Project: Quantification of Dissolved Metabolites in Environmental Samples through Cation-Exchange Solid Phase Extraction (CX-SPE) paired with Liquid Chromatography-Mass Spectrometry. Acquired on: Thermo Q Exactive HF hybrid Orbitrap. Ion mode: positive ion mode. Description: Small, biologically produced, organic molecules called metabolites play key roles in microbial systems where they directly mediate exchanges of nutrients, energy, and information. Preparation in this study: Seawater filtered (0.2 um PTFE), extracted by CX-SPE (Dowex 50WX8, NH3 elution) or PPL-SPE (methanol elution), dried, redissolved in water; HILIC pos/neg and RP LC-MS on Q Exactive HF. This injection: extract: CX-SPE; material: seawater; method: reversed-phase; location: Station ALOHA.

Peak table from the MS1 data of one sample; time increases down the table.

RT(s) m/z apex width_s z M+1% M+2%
295 160.060 5.5e5 4 2 18 -
295 151.556 4.6e5 4 - - -
295 122.089 4.6e5 4 1 10 -
295 237.083 3.4e5 4 2 23 -
295 399.144 1.9e5 3 1 31 -
295 200.076 1.8e5 3 2 16 -
295 163.579 1.6e5 4 2 24 -
295 137.112 1.4e5 4 - - -
295 483.097 1.3e5 3 1 35 -
295 300.096 1.0e5 4 - - -
295 222.518 9.9e4 19 - - -
295 159.041 9.7e4 3 - - -
295 260.076 8.4e4 3 - - -
295 132.078 1.3e5 4 - - -
295 234.158 9.1e4 4 - - -
295 186.149 8.8e4 13 - - -
295 150.085 1.1e5 5 - - -
295 190.058 9.6e4 11 - - -
295 123.097 8.4e4 4 - - -
296 193.131 4.3e5 4 1 9 -
296 372.250 2.7e5 3 - - -
296 172.146 2.1e5 4 - - -
296 288.196 1.5e5 5 - - -
296 334.202 2.6e5 3 1 17 -
296 273.127 2.6e5 4 - - -
296 326.085 2.4e5 3 1 22 -
296 344.244 1.2e5 3 - - -
297 218.081 1.3e5 5 - - -
297 186.091 1.1e5 4 - - -
297 178.550 1.0e5 8 - - -
297 278.212 2.3e5 5 1 18 -
297 250.051 1.6e5 4 - - -
297 274.201 1.3e5 3 - - -
297 164.067 3.9e5 52 - - -
297 313.141 1.7e5 4 - - -
298 174.538 8.9e4 4 - - -
298 292.227 3.5e5 3 1 20 -
299 184.133 4.1e5 4 1 12 -
299 298.144 3.4e5 3 1 20 -
299 188.563 4.3e5 5 - - -
299 188.165 1.0e5 4 - - -
299 318.207 9.2e4 3 - - -
300 149.060 2.1e5 4 - - -
300 178.086 9.3e4 3 - - -
300 195.065 2.2e5 4 - - -
300 137.060 8.7e4 6 - - -
301 188.563 4.4e5 2 - - -
301 169.544 1.4e5 4 - - -
302 250.087 1.4e5 2 - - -
302 469.339 9.0e4 3 - - -
302 181.068 8.7e4 4 - - -
302 240.196 5.0e5 6 1 17 -
303 143.073 1.3e5 5 - - -
303 153.110 9.5e4 5 - - -
303 354.285 4.6e5 6 1 19 -
303 324.238 2.3e5 6 - - -
303 393.180 1.3e5 6 - - -
303 174.091 9.9e4 6 - - -
304 220.097 9.6e4 4 - - -
304 254.118 2.1e5 3 1 19 -
304 329.194 2.8e5 6 - - -
305 302.175 9.7e4 22 - - -
305 184.133 3.2e5 4 - - -
305 278.212 2.2e5 5 1 17 -
305 326.085 8.7e4 2 - - -
306 622.365 1.2e5 2 - - -
306 178.550 1.0e5 4 - - -
306 188.563 4.1e5 2 - - -
306 288.196 2.8e5 6 1 20 -
306 195.065 2.2e5 4 - - -
306 163.075 1.8e5 4 - - -
306 270.149 1.1e5 3 - - -
306 155.529 9.1e4 3 - - -
306 190.050 8.2e4 4 - - -
307 342.080 1.7e5 2 - - -
307 312.160 1.0e5 3 - - -
307 268.086 5.1e5 3 1 13 -
307 189.112 4.2e5 3 1 11 -
307 171.102 4.0e5 3 1 9 -
307 152.017 2.5e5 5 - - -
307 125.096 2.2e5 3 - - -
307 284.058 1.3e5 3 - - -
307 211.094 9.5e4 3 - - -
308 221.060 4.4e5 3 1 11 -
308 175.573 4.1e5 3 2 25 -
308 309.112 3.1e5 3 1 14 -
308 241.088 9.7e4 2 - - -
308 202.050 8.5e4 3 - - -
309 213.160 2.0e5 4 - - -
309 188.563 3.9e5 2 - - -
310 144.138 4.8e5 5 - - -
310 210.205 1.9e5 19 - - -
310 192.066 2.6e5 3 - - -
310 184.170 3.8e5 37 - - -
311 188.564 4.4e5 3 - - -
311 164.107 4.5e5 11 1 11 -
311 153.091 3.2e5 9 1 10 -
312 161.060 1.2e5 6 - - -
312 344.095 9.5e4 3 - - -
312 168.138 2.0e5 5 - - -
